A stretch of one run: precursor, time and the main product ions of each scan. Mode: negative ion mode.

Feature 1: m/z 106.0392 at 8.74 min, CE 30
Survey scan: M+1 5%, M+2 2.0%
106.0391 [100%]
65.0127 [25%]
64.0175 [12%]
65.9968 [9%]
64.0048 [3%]
79.0282 [1%]

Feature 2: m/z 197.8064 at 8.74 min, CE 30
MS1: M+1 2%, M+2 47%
197.8063 [100%]
162.8373 [88%]
160.8403 [33%]

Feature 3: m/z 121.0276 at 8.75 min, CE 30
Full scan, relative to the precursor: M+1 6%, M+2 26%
121.0276 [100%]
94.0279 [17%]
79.0283 [2%]
61.9864 [1%]
66.0330 [1%]
108.0197 [1%]
82.0153 [1%]
93.0327 [1%]
67.0283 [1%]

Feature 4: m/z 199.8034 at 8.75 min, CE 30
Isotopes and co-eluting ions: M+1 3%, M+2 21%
199.8034 [100%]
162.8373 [58%]
164.8343 [54%]

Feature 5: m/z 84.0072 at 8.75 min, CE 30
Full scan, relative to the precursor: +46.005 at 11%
57.9916 [100%]
84.0071 [57%]
68.9547 [30%]
55.0173 [17%]
57.0328 [16%]
66.0057 [14%]

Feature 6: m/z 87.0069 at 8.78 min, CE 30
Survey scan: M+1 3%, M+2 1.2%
87.0069 [100%]
69.6284 [13%]
56.7236 [2%]
58.4256 [2%]

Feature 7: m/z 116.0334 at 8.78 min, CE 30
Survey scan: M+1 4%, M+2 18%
73.0277 [100%]
99.9239 [34%]
116.0334 [11%]
74.0229 [9%]
99.0069 [9%]
89.0126 [7%]
59.0120 [5%]
72.0436 [5%]
90.0080 [4%]

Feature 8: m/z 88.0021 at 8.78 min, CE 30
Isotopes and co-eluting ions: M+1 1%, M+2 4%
71.0119 [100%]
59.0120 [97%]
88.0019 [51%]
60.9914 [42%]

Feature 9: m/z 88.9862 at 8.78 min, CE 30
87.0070 [100%]
71.0120 [68%]
59.0120 [62%]
70.0367 [34%]

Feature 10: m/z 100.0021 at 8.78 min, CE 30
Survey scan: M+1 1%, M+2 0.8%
100.0021 [100%]
57.0329 [41%]
72.9913 [39%]
73.0276 [25%]
59.0120 [13%]
71.0120 [6%]
58.0280 [5%]
59.0234 [3%]
96.9754 [3%]

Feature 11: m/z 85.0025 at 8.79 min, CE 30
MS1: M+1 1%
85.0025 [100%]
57.9917 [11%]
68.9544 [11%]
57.0329 [3%]

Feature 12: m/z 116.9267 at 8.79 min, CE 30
116.9266 [100%]
73.0277 [64%]
99.9239 [13%]
99.0068 [6%]
74.0229 [6%]
72.0072 [3%]
59.0122 [3%]

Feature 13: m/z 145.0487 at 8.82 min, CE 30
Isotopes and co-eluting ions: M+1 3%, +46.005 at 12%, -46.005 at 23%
101.0589 [100%]
145.0492 [92%]
83.0484 [92%]
118.0390 [57%]
68.9193 [30%]
102.0330 [27%]
119.0230 [22%]
99.0795 [20%]
59.0120 [9%]
84.0520 [7%]
81.0323 [7%]
102.0540 [6%]
65.9967 [6%]
105.0311 [6%]

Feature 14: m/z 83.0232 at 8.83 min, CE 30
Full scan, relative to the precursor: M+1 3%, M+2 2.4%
83.0232 [100%]
66.9573 [2%]

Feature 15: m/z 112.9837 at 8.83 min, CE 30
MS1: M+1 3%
68.9939 [100%]
69.0327 [6%]
85.0275 [6%]
71.0233 [5%]
112.9835 [5%]
72.0071 [4%]
96.0071 [4%]

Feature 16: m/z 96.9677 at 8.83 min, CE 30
78.9572 [100%]
96.9677 [17%]

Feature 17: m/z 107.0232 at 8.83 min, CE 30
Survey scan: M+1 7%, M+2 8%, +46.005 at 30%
65.0127 [100%]
65.9967 [47%]
107.0233 [26%]
64.0049 [13%]
90.0077 [6%]

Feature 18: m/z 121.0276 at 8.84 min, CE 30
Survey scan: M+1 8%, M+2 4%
121.0276 [100%]
94.0280 [13%]
93.0326 [1%]
95.0228 [1%]
79.0282 [1%]
75.0310 [1%]
66.0332 [1%]

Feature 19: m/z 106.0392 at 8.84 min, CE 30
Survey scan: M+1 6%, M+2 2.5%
106.0391 [100%]
65.0127 [25%]
64.0175 [10%]
65.9967 [8%]
64.0049 [3%]

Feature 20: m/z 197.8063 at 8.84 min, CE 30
197.8063 [100%]
162.8373 [92%]
160.8403 [35%]
103.9182 [4%]

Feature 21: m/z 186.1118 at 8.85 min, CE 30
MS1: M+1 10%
186.1118 [100%]
125.0952 [94%]
97.0641 [5%]
142.1217 [5%]
126.0987 [5%]

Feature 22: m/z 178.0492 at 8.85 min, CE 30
134.0592 [100%]
178.0489 [77%]
134.9860 [21%]
135.0627 [6%]
90.9962 [6%]
87.0066 [5%]
141.8659 [5%]
161.0435 [4%]

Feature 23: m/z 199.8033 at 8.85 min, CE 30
199.8034 [100%]
162.8373 [59%]
164.8343 [57%]
156.1012 [3%]
139.1109 [3%]
87.0066 [2%]
156.0468 [2%]

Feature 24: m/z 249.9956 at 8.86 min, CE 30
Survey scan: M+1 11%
165.0175 [100%]
121.0276 [78%]
61.9866 [9%]
166.0211 [9%]

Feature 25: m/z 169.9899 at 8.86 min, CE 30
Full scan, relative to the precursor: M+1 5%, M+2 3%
126.0000 [100%]
57.9730 [10%]
56.9777 [8%]
127.0745 [7%]
98.0228 [5%]
128.0334 [4%]

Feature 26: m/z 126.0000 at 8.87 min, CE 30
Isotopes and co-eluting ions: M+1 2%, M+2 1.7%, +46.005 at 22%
56.9787 [100%]
57.9739 [63%]
125.9999 [20%]
85.0388 [19%]
83.9894 [8%]
83.0230 [7%]
83.0481 [7%]

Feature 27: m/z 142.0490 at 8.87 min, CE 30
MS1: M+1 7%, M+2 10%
142.0491 [100%]
99.0431 [11%]
116.0230 [6%]
114.0541 [6%]
115.0280 [6%]
98.0230 [6%]
85.0276 [5%]
84.0071 [5%]
55.0175 [4%]

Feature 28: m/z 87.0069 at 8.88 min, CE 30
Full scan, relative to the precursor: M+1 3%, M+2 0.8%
87.0069 [100%]
69.6291 [12%]
59.0119 [4%]
71.2221 [3%]
71.2639 [3%]
81.3453 [2%]
69.2680 [2%]

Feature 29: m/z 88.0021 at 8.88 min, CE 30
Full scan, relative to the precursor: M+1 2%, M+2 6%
71.0121 [100%]
59.0119 [72%]
88.0022 [70%]
60.9912 [22%]

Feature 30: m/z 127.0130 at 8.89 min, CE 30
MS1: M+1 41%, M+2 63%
127.0130 [100%]
101.0048 [76%]
57.9740 [65%]
85.0390 [48%]
82.0277 [40%]
84.0435 [27%]
86.0052 [13%]
83.0483 [12%]
86.0230 [10%]
56.9786 [8%]
85.0278 [7%]
110.0228 [7%]
58.9744 [5%]
87.8889 [5%]

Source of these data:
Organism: Homo sapiens
Run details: method: negative mode, HSS T3 reversed phase; genotype: wild type (negative control shRNA); strain: RKO; time: 72 h pyruvate deprivation; treatment: nicotinamide 10 mM for 6 h, then pyruvate deprivation; material: colorectal cancer cells
Study: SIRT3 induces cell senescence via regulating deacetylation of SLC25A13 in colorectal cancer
